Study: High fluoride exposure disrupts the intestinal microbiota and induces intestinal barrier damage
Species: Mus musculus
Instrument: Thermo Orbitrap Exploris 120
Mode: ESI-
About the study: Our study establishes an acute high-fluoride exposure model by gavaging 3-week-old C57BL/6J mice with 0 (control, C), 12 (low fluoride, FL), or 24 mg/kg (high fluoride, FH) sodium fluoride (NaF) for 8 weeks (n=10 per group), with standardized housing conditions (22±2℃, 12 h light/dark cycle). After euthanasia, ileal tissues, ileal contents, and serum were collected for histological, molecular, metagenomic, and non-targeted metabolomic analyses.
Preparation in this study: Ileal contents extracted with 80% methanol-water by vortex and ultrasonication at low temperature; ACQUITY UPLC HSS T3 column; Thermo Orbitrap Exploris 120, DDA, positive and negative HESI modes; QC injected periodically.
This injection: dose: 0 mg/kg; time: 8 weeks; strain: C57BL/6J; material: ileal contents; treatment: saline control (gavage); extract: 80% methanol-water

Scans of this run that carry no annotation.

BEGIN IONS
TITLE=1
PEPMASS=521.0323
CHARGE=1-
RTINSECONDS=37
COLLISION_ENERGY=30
124.007 46
271.003 100
END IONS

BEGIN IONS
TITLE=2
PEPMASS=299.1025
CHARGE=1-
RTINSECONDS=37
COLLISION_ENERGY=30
124.007 100
END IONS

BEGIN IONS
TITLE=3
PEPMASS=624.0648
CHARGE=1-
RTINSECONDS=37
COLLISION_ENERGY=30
124.007 100
249.021 99
271.003 14
END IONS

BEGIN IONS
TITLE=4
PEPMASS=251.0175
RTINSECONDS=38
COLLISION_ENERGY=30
124.007 100
126.003 82
END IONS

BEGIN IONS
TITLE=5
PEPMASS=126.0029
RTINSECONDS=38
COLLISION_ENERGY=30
81.953 8
126.003 100
END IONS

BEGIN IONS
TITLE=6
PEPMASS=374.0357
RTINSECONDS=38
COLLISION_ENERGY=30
124.007 100
146.046 8
END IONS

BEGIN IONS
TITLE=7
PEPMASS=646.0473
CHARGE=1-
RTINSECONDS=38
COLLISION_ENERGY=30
124.007 14
271.003 100
END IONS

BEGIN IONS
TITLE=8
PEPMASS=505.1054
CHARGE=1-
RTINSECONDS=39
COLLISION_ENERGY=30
124.007 100
249.022 14
END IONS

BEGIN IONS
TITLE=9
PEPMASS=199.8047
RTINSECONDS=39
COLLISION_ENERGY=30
74.007 41
80.965 87
112.937 13
120.012 30
136.007 100
162.839 5
164.836 4
199.805 11
END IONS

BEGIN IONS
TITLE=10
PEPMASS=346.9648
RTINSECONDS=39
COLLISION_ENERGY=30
80.965 7
124.007 6
124.991 5
136.007 22
199.969 100
END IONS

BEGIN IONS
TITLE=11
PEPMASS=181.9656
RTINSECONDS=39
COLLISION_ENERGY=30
124.007 100
END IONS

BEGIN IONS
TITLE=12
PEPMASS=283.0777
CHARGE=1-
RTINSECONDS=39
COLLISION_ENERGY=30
61.988 100
END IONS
